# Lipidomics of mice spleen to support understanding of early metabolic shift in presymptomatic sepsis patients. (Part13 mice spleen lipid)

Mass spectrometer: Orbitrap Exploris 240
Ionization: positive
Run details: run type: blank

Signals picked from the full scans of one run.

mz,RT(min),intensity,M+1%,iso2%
933.694,18.46,6.5e4,-,-
569.420,18.46,5.6e4,-,-
983.716,18.46,5.6e4,-,-
784.907,18.46,4.8e4,-,-
848.627,18.46,4.7e4,-,-
779.578,18.47,6.7e4,-,-
760.548,18.47,6.7e4,-,-
920.557,18.47,6.5e4,-,-
914.679,18.47,6.4e4,-,-
760.057,18.48,7.0e4,-,-
520.396,18.48,5.2e4,-,-
691.507,18.49,6.3e4,-,-
447.904,18.49,5.8e4,-,-
232.092,18.49,4.8e4,-,-
865.528,18.50,5.0e4,-,-
206.894,18.50,4.9e4,-,-
604.791,18.51,7.4e4,-,-
808.593,18.51,6.7e4,-,-
1020.771,18.51,5.9e4,-,-
614.409,18.51,5.8e4,-,-
780.573,18.51,5.5e4,-,-
573.358,18.51,5.3e4,-,-
806.593,18.52,7.9e4,-,-
402.358,18.52,5.9e4,-,-
705.521,18.52,5.9e4,-,-
933.360,18.52,4.9e4,-,-
1062.782,18.53,1.1e5,60,-
813.594,18.53,5.0e4,-,-
997.608,18.53,4.9e4,-,-
861.631,18.53,4.6e4,-,-
965.714,18.54,7.5e4,-,-
952.706,18.54,6.9e4,-,-
894.663,18.54,6.8e4,-,-
666.687,18.54,5.6e4,-,-
387.214,18.54,4.7e4,-,-
926.687,18.56,1.1e5,-,-
836.957,18.56,9.6e4,-,-
474.380,18.56,8.5e4,-,-
675.506,18.56,5.3e4,-,-
469.296,18.56,4.7e4,-,-
743.546,18.57,8.8e4,-,-
1008.729,18.57,6.5e4,-,-
934.682,18.57,6.4e4,-,-
488.872,18.57,5.0e4,-,-
884.648,18.57,4.8e4,-,-
801.588,18.57,4.7e4,-,-
869.648,18.58,8.3e4,-,-
714.529,18.58,6.6e4,-,-
656.494,18.58,6.1e4,-,-
1080.793,18.58,5.8e4,-,-
549.917,18.58,5.6e4,-,-
520.436,18.58,4.8e4,-,-
859.626,18.58,4.8e4,-,-
473.377,18.59,2.3e5,-,-
220.039,18.59,6.2e4,-,-
895.333,18.59,5.9e4,-,-
587.868,18.59,5.9e4,-,-
796.743,18.59,5.7e4,-,-
586.416,18.59,5.2e4,-,-
792.574,18.60,7.7e4,-,-
369.429,18.60,5.4e4,-,-
1130.336,18.61,5.1e4,-,-
631.393,18.61,4.9e4,-,-
371.163,18.62,1.0e5,-,-
836.623,18.62,7.4e4,-,-
623.804,18.62,7.4e4,-,-
762.560,18.62,5.9e4,-,-
853.623,18.62,5.8e4,-,-
551.345,18.62,5.8e4,-,-
206.894,18.62,5.7e4,-,-
857.630,18.62,5.3e4,-,-
734.528,18.62,5.1e4,-,-
480.426,18.63,6.1e4,-,-
570.423,18.63,5.9e4,-,-
663.166,18.63,5.8e4,-,-
673.494,18.63,5.8e4,-,-
820.602,18.63,5.1e4,-,-
993.742,18.65,7.5e4,-,-
809.592,18.65,7.2e4,-,-
818.275,18.65,6.6e4,-,-
804.586,18.65,4.8e4,-,-
508.457,18.66,6.0e4,-,-
908.667,18.66,5.0e4,-,-
724.537,18.68,1.2e5,-,-
786.576,18.68,8.8e4,-,-
578.437,18.68,7.6e4,-,-
513.322,18.68,7.2e4,-,-
674.504,18.68,6.5e4,-,-
876.636,18.68,6.2e4,-,-
585.109,18.68,5.8e4,-,-
710.521,18.68,5.0e4,-,-
745.883,18.68,4.9e4,-,-
862.622,18.68,4.7e4,-,-
372.244,18.69,1.0e5,-,-
856.305,18.69,8.4e4,-,-
665.460,18.69,6.1e4,-,-
520.436,18.69,5.5e4,-,-
824.599,18.69,5.3e4,-,-
700.520,18.69,4.7e4,-,-
798.927,18.70,5.5e4,-,-
365.105,18.70,4.8e4,-,-
848.627,18.71,6.8e4,-,-
770.563,18.71,6.3e4,-,-
765.061,18.71,5.7e4,-,-
823.602,18.71,5.3e4,-,-
965.715,18.71,5.1e4,-,-
437.875,18.71,4.9e4,-,-
735.538,18.72,6.5e4,-,-
911.663,18.72,6.2e4,-,-
333.300,18.72,5.7e4,-,-
841.616,18.72,5.4e4,-,-
920.558,18.72,4.8e4,-,-
755.555,18.73,8.0e4,-,-
849.628,18.73,7.3e4,-,-
439.382,18.73,6.8e4,-,-
909.555,18.73,6.0e4,-,-
578.939,18.73,5.0e4,-,-
820.603,18.73,5.0e4,-,-
687.506,18.74,1.1e5,-,-
817.276,18.74,9.1e4,-,-
775.065,18.74,8.5e4,78,-
718.533,18.74,7.8e4,-,-
659.481,18.74,7.2e4,-,-
762.563,18.74,6.5e4,-,-
1130.836,18.74,6.4e4,-,-
972.388,18.74,5.5e4,-,-
797.929,18.75,9.9e4,-,-
894.664,18.75,7.4e4,-,-
656.494,18.75,4.8e4,-,-
819.595,18.76,6.9e4,-,-
786.701,18.76,6.2e4,-,-
524.415,18.76,4.7e4,-,-
607.959,18.76,4.7e4,-,-
720.539,18.77,1.3e5,-,-
614.449,18.77,5.8e4,-,-
825.605,18.77,5.6e4,-,-
406.389,18.77,4.8e4,-,-
801.587,18.79,7.7e4,-,-
818.277,18.79,6.7e4,-,-
893.663,18.79,6.6e4,-,-
682.514,18.79,6.5e4,-,-
760.227,18.79,6.1e4,-,-
972.719,18.79,6.0e4,-,-
1034.823,18.79,5.9e4,-,-
740.884,18.79,5.7e4,-,-
744.653,18.79,5.6e4,-,-
500.379,18.79,5.1e4,-,-
1021.702,18.79,4.8e4,-,-
1035.681,18.80,7.8e4,-,-
777.071,18.80,6.4e4,-,-
953.374,18.80,5.8e4,-,-
604.790,18.80,5.7e4,-,-
695.519,18.80,5.0e4,-,-
755.553,18.81,7.6e4,-,-
832.606,18.81,6.8e4,-,-
1101.816,18.81,6.4e4,-,-
934.682,18.81,6.2e4,-,-
631.393,18.81,6.1e4,-,-
953.581,18.81,5.8e4,-,-
684.203,18.81,5.6e4,-,-
891.649,18.81,5.0e4,-,-
984.727,18.82,1.1e5,-,-
803.590,18.82,8.6e4,-,-
748.311,18.82,6.3e4,-,-
812.595,18.82,5.9e4,-,-
430.389,18.82,4.8e4,-,-
794.583,18.83,7.3e4,-,-
482.369,18.83,5.3e4,-,-
997.607,18.83,4.7e4,-,-
459.362,18.84,2.0e5,-,-
834.616,18.84,6.5e4,-,-
617.385,18.84,6.1e4,-,-
331.248,18.86,1.3e5,-,-
972.389,18.86,6.7e4,-,-
535.335,18.86,6.0e4,-,-
793.581,18.86,5.9e4,-,-
601.374,18.86,4.8e4,-,-
614.409,18.86,4.7e4,-,-
836.623,18.87,8.0e4,-,-
796.582,18.87,7.9e4,-,-
837.619,18.87,7.1e4,-,-
499.816,18.87,5.5e4,-,-
491.309,18.87,5.4e4,-,-
784.576,18.87,5.4e4,-,-
653.408,18.87,5.0e4,-,-
453.343,18.88,5.1e4,-,-
609.881,18.88,5.1e4,-,-
684.611,18.88,5.0e4,-,-
798.927,18.88,4.7e4,-,-
965.713,18.89,6.7e4,-,-
565.855,18.89,6.4e4,-,-
748.052,18.89,6.1e4,-,-
788.577,18.89,5.8e4,-,-
821.502,18.89,5.7e4,-,-
365.105,18.89,5.3e4,-,-
529.414,18.89,5.2e4,-,-
311.929,18.89,4.7e4,-,-
782.582,18.91,1.1e5,-,-
477.302,18.91,6.3e4,-,-
601.472,18.91,5.5e4,-,-
